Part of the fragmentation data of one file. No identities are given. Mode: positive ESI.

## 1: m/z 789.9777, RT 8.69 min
71.0856 28
81.0699 31
83.0855 31
95.0856 49
97.1011 38
109.1012 33
265.2524 44
267.2680 30
352.2839 32
605.5502 999

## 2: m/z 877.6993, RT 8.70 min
88.1121 205
184.0735 999
469.5340 37
584.8465 35
640.6411 34
760.5789 127

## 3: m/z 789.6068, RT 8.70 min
81.0699 33
83.0856 31
95.0856 47
97.1012 34
184.0733 261
185.0769 83
186.0775 47
265.2522 52
352.2842 31
605.5502 999

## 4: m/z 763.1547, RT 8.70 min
86.0964 23
184.0732 999
185.0767 266
186.0776 125

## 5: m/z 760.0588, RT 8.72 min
184.0733 999

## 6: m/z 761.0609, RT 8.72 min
86.0964 24
184.0733 999
185.0770 22

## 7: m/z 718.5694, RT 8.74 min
184.0733 999
577.5197 114

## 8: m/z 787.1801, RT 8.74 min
86.0964 23
184.0733 999
185.0767 46

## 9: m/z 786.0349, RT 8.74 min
184.0733 999

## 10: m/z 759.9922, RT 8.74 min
184.0733 999

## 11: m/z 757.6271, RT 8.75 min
184.0733 999
616.5359 41

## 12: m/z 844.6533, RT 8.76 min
73.9303 27
78.9629 30
83.0107 26
125.9181 26
184.0734 999
344.1986 25
404.9216 26
705.6802 31
786.5933 108

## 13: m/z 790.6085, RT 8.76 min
81.0699 40
95.0856 60
97.1012 42
109.1012 40
184.0733 113
185.0770 53
186.0779 44
265.2524 50
605.5504 999
606.5540 48

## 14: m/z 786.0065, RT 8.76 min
184.0733 999

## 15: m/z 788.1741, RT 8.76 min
86.0964 24
184.0733 999
185.0768 163
186.0777 26

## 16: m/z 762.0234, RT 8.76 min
86.0964 23
184.0733 999
185.0768 152

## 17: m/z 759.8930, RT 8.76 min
86.0965 28
184.0734 999

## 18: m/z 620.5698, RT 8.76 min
81.0697 103
249.7302 133
313.0369 99
314.8138 102
620.5694 999

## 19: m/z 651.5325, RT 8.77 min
57.0006 154
67.0544 254
81.0698 227
95.0858 201
101.0675 209
114.0660 230
389.7303 282
441.8931 223
651.5359 999

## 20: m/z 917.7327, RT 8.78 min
184.0733 999
348.0647 35
368.3009 36
437.3291 31
502.6767 35
525.7252 30
657.5795 57
786.5958 142
909.4404 32

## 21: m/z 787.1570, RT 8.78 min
86.0964 24
184.0733 999
185.0767 44

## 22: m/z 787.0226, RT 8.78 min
86.0964 20
184.0733 999
185.0768 41

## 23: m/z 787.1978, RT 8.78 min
86.0964 23
184.0732 999
185.0767 55

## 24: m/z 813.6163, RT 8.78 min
86.0963 22
104.1074 20
184.0734 999
185.0767 306
186.0779 196
197.9004 23
207.9979 133
538.5895 22

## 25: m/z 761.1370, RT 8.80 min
86.0964 23
184.0734 999
185.0769 48

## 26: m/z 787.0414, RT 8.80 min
86.0964 25
184.0733 999
185.0768 40

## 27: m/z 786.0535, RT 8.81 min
184.0733 999

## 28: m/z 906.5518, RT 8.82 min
86.0962 112
146.9819 558
303.1711 79
467.4827 76
473.0352 69
603.5378 95
625.5155 756
749.5090 663
769.1478 76
808.5823 999

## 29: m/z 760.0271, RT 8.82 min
184.0732 999

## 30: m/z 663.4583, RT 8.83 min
170.8243 29
272.7504 29
378.2144 35
439.2017 113
495.1957 47
495.2653 999
495.3370 39
541.2185 33
551.3285 850
607.3912 321

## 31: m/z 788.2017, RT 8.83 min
86.0964 24
184.0732 999
185.0767 160
186.0775 28

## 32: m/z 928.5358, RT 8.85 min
78.9906 55
86.0965 127
135.9704 60
146.9817 383
316.8628 63
603.5359 119
625.5170 533
749.5121 526
808.5827 999
878.8339 67

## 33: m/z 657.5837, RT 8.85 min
95.0858 116
138.0550 139
168.0661 186
204.0869 131
252.9066 117
274.0918 171
341.7340 115
344.8898 118
635.3835 122
657.5792 999

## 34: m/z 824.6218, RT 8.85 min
86.0966 24
162.9558 135
184.0733 999
199.0014 25
297.7352 27
305.9988 28
399.4087 25
542.3141 31
722.9717 28
765.4908 70

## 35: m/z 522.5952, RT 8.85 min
74.9213 16
264.2690 40
265.2718 109
344.3353 21
382.0967 20
438.2845 20
522.5969 999

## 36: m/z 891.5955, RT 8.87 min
130.1354 71
167.9287 62
184.0733 421
341.3037 587
416.0182 77
631.4877 70
631.5666 999

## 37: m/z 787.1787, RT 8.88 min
86.0964 21
184.0733 999
185.0767 49

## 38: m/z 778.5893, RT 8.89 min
74.0965 30
97.1015 27
103.9650 21
116.1434 999
184.0741 41
255.9661 27
350.2630 26
517.9791 26
593.5479 290
625.3174 27

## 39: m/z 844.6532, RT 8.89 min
184.0733 999
408.2270 22
659.5873 26
722.2493 22
759.2703 20
786.5946 118
787.4878 20

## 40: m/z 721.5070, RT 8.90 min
59.0607 734
184.0733 999
185.0771 126
578.5179 49
579.5212 34
580.5313 138

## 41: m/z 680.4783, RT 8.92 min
140.1589 128
173.0282 131
332.6922 167
417.9605 175
495.2675 309
541.7308 136
551.3271 946
607.3869 999
663.4459 756

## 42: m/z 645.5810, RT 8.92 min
52.0179 133
89.0596 227
95.0859 175
101.9921 149
133.0858 260
645.5773 999

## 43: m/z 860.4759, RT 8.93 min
320.1951 37
320.7710 39
370.3661 37
699.9498 39
762.5010 999
818.1169 50

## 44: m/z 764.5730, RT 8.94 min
60.0811 22
102.1278 999
184.0732 770
185.0770 109
186.0782 99

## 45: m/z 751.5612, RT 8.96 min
86.0964 31
88.1121 922
89.1153 80
184.0732 999
185.0769 330
186.0777 255
363.2887 33

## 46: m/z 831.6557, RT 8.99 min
88.1121 362
191.2096 84
229.0818 76
239.0850 84
603.5351 999
766.2221 92

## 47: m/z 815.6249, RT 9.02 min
184.0733 999
185.0769 319
186.0781 218
631.5663 87
807.6910 23

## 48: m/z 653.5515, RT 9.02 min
58.9017 191
93.0700 225
593.9933 242
653.5486 999

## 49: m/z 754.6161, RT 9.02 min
88.1125 94
262.2528 999
393.4264 77
574.5516 328

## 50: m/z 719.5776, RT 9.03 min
81.0699 29
83.0855 35
95.0856 35
97.1011 27
184.0733 999
185.0769 146
577.5188 76
578.5224 979
579.5261 34
719.5777 33

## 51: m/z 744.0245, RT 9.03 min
69.0701 26
81.0699 32
83.0855 33
95.0855 45
97.1012 28
109.1012 31
121.1011 30
135.1168 31
265.2523 91
603.5345 999

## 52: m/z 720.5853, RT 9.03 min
59.0606 34
95.0855 21
184.0733 999
185.0769 123
186.0780 52
577.5197 44
578.5217 70
579.5257 416
720.5878 28

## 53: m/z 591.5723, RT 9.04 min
57.0702 623
63.0929 342
71.0858 560
85.1012 999
591.5721 469

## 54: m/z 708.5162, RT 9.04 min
73.9902 142
151.8696 132
160.1640 152
184.0732 212
359.0994 128
441.0023 137
495.2649 145
551.3259 592
607.3946 999
663.4518 301

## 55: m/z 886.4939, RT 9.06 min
110.0012 43
118.1339 49
199.7793 47
788.5169 999

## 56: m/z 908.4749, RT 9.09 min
78.9849 39
139.1416 40
140.8985 48
194.8207 42
235.9139 55
351.7661 55
506.9892 46
715.0203 48
788.5167 999

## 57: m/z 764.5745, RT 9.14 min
60.0810 24
102.1278 999
184.0731 98
185.0770 21

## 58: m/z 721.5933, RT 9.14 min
59.0607 379
184.0733 999
185.0769 154
186.0779 21
721.5963 41

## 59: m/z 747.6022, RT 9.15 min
184.0733 999
185.0768 165
186.0776 85
606.5430 53
747.5990 28

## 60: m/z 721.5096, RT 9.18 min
184.0732 999
185.0767 123

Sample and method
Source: Homo sapiens
Mass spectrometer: Thermo Q Exactive Orbitrap
Study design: Lipidomics of prostate cancer 22Rv1 cells comparing control with two CRISPR knockouts of THEM6, a gene linked to treatment resistance and lipid homeostasis. Each cell line was extracted in three biological replicates with three technical injections each.
Material: prostate cancer cells
Extract: butanol-methanol 1:1
Strain: 22Rv1
Genotype: THEM6 knockout 1 (CRISPR)
Sample: condition: 22rv1_T6_KO1
Dataset: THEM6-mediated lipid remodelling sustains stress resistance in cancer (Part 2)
